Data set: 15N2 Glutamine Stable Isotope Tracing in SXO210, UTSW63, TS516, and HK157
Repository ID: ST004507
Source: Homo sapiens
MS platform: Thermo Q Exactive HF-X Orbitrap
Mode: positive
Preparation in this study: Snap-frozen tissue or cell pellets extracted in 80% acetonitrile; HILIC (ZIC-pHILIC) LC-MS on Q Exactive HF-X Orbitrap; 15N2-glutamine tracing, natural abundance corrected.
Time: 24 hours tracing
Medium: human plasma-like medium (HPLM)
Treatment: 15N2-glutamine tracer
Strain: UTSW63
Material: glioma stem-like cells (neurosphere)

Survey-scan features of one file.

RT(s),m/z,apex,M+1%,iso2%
162,167.092,1.4e5,-,-
162,188.091,9.3e4,-,-
162,252.048,2.3e4,-,-
163,173.080,4.9e4,-,-
163,232.952,3.0e4,-,-
163,129.065,2.7e4,-,-
163,150.026,2.4e4,-,-
163,167.078,2.3e4,-,-
164,368.063,3.7e4,-,-
164,619.216,2.8e4,-,-
164,262.863,2.5e4,-,-
164,796.582,2.3e4,-,-
164,485.287,2.2e4,-,-
164,192.138,2.1e4,-,-
165,212.100,3.3e4,-,-
166,170.080,2.8e5,-,-
166,235.118,3.9e4,-,-
166,395.178,3.6e4,-,-
166,628.535,2.9e4,-,-
166,169.133,2.6e4,-,-
166,240.143,2.5e4,-,-
166,137.045,2.4e4,-,-
166,135.116,2.4e4,-,-
166,156.990,2.3e4,-,-
166,210.028,2.3e4,-,-
166,178.035,2.1e4,-,-
166,770.507,2.1e4,-,-
167,200.967,3.7e4,-,-
167,252.143,3.4e4,-,-
167,206.066,3.0e4,-,-
169,259.128,4.3e4,-,-
169,89.115,2.5e4,-,-
169,96.080,2.3e4,-,-
169,508.013,2.2e4,-,-
170,126.970,4.8e4,-,-
170,117.065,4.0e4,-,-
170,285.093,2.7e4,-,-
170,405.198,2.4e4,-,-
171,245.099,3.1e5,-,-
171,159.112,2.3e4,-,-
171,207.158,2.3e4,-,-
171,773.622,2.2e4,-,-
171,141.912,2.2e4,-,-
172,212.088,3.3e4,-,-
172,155.070,2.4e4,-,-
172,85.039,2.4e4,-,-
173,198.148,8.7e4,-,-
173,144.065,2.9e4,-,-
173,130.049,2.7e4,-,-
173,139.047,2.4e4,-,-
173,167.154,2.4e4,-,-
173,304.400,2.2e4,-,-
173,211.136,2.2e4,-,-
173,230.988,2.2e4,-,-
173,127.086,2.0e4,-,-
174,223.117,8.6e4,-,-
174,300.104,7.3e4,-,-
174,448.116,2.9e4,-,-
174,123.091,2.9e4,-,-
174,76.075,2.9e4,-,-
174,251.184,2.1e4,-,-
176,213.195,4.6e4,-,-
176,238.141,4.3e4,-,-
176,131.117,3.9e4,-,-
176,246.102,3.3e4,-,-
176,812.388,2.8e4,-,-
176,227.211,2.0e4,-,-
177,261.072,7.2e4,-,-
177,356.066,4.5e4,-,-
177,134.060,4.3e4,-,-
177,216.159,4.1e4,-,-
177,225.962,3.9e4,-,-
177,304.289,3.9e4,-,-
177,118.065,3.7e4,-,-
177,109.076,2.9e4,-,-
177,304.202,2.8e4,-,-
177,132.076,2.4e4,-,-
178,116.070,8.0e4,-,-
178,250.092,5.4e4,-,-
178,140.106,4.9e4,-,-
178,150.055,3.2e4,-,-
178,316.078,2.8e4,-,-
178,724.524,2.8e4,-,-
178,716.519,2.6e4,-,-
178,149.059,2.5e4,-,-
179,134.081,2.9e5,-,-
179,152.070,1.3e5,-,-
179,230.957,7.2e4,-,-
179,168.065,4.9e4,-,-
179,251.991,4.2e4,-,-
179,301.124,4.1e4,-,-
179,128.107,4.1e4,-,-
179,824.554,2.5e4,-,-
179,314.145,2.3e4,-,-
180,106.086,1.4e5,-,-
180,242.077,5.6e4,-,-
180,261.132,3.4e4,-,-
180,809.584,2.4e4,-,-
180,185.164,2.3e4,-,-
180,212.038,2.2e4,-,-
180,780.549,2.1e4,-,-
180,270.241,2.1e4,-,-
180,297.081,2.0e4,-,-
180,482.403,2.0e4,-,-
181,75.067,2.9e4,-,-
181,170.153,2.8e4,-,-
183,224.843,3.8e4,-,-
183,226.903,3.0e4,-,-
183,202.216,2.1e4,-,-
184,772.582,2.0e4,-,-
185,355.062,1.9e5,-,-
185,112.075,2.9e4,-,-
185,213.941,2.8e4,-,-
186,154.122,3.0e4,-,-
186,212.037,2.7e4,-,-
186,126.055,2.3e4,-,-
186,214.099,2.0e4,-,-
187,214.983,9.8e4,-,-
187,126.091,5.4e4,-,-
187,139.122,2.7e4,-,-
187,756.586,2.3e4,-,-
187,780.586,2.2e4,-,-
188,88.050,2.0e5,-,-
188,98.096,4.1e4,-,-
188,385.089,4.1e4,-,-
188,166.107,3.8e4,-,-
188,415.210,3.6e4,-,-
188,141.983,3.4e4,-,-
188,172.975,3.2e4,-,-
188,212.152,2.5e4,-,-
188,100.039,2.5e4,-,-
188,198.184,2.3e4,-,-
188,226.055,2.2e4,-,-
188,242.247,2.2e4,-,-
188,251.185,2.1e4,-,-
188,245.094,2.1e4,-,-
191,139.072,3.5e4,-,-
191,217.106,2.4e4,-,-
191,230.988,2.2e4,-,-
192,101.071,1.7e5,-,-
192,244.263,5.4e4,-,-
192,302.304,2.2e4,-,-
193,99.055,2.2e5,-,-
193,273.973,1.6e5,-,-
193,212.088,3.2e4,-,-
193,220.061,3.1e4,-,-
193,166.086,2.6e4,-,-
193,218.153,2.3e4,-,-
193,199.082,2.2e4,-,-
193,731.603,2.2e4,-,-
193,310.309,2.1e4,-,-
194,108.080,4.5e4,-,-
194,136.112,3.3e4,-,-
194,814.627,3.0e4,-,-
194,176.091,2.5e4,-,-
194,782.602,2.5e4,-,-
194,465.142,2.5e4,-,-
194,184.144,2.5e4,-,-
194,248.034,2.4e4,-,-
194,115.050,2.1e4,-,-
196,170.128,3.1e5,-,-
196,263.095,3.8e4,-,-
196,402.232,3.0e4,-,-
196,283.174,2.0e4,-,-
197,112.050,6.9e4,-,-
197,753.559,2.6e4,-,-
197,247.033,2.2e4,-,-
198,228.268,9.3e4,-,-
198,790.619,3.0e4,-,-
198,268.103,2.8e4,-,-
198,227.211,2.6e4,-,-
198,194.084,2.4e4,-,-
198,326.377,2.3e4,-,-
198,628.380,2.2e4,-,-
198,326.231,2.0e4,-,-
199,213.098,1.8e5,-,-
199,118.061,1.5e5,-,-
199,236.034,7.2e4,-,-
199,73.039,3.8e4,-,-
199,193.133,3.4e4,-,-
199,277.190,2.4e4,-,-
199,209.988,2.4e4,-,-
199,97.065,2.4e4,-,-
199,160.096,2.3e4,-,-
199,194.102,2.2e4,-,-
200,756.550,2.5e4,-,-
201,74.060,4.3e4,-,-
201,107.085,3.1e4,-,-
201,275.141,2.8e4,-,-
203,89.079,5.4e4,-,-
203,663.451,2.9e4,-,-
203,89.115,2.8e4,-,-
203,117.065,2.3e4,-,-
203,254.222,2.2e4,-,-
203,141.110,2.1e4,-,-
203,82.065,2.1e4,-,-
203,209.153,2.0e4,-,-
204,75.057,2.5e4,-,-
205,98.071,2.2e4,-,-
205,300.962,2.1e4,-,-
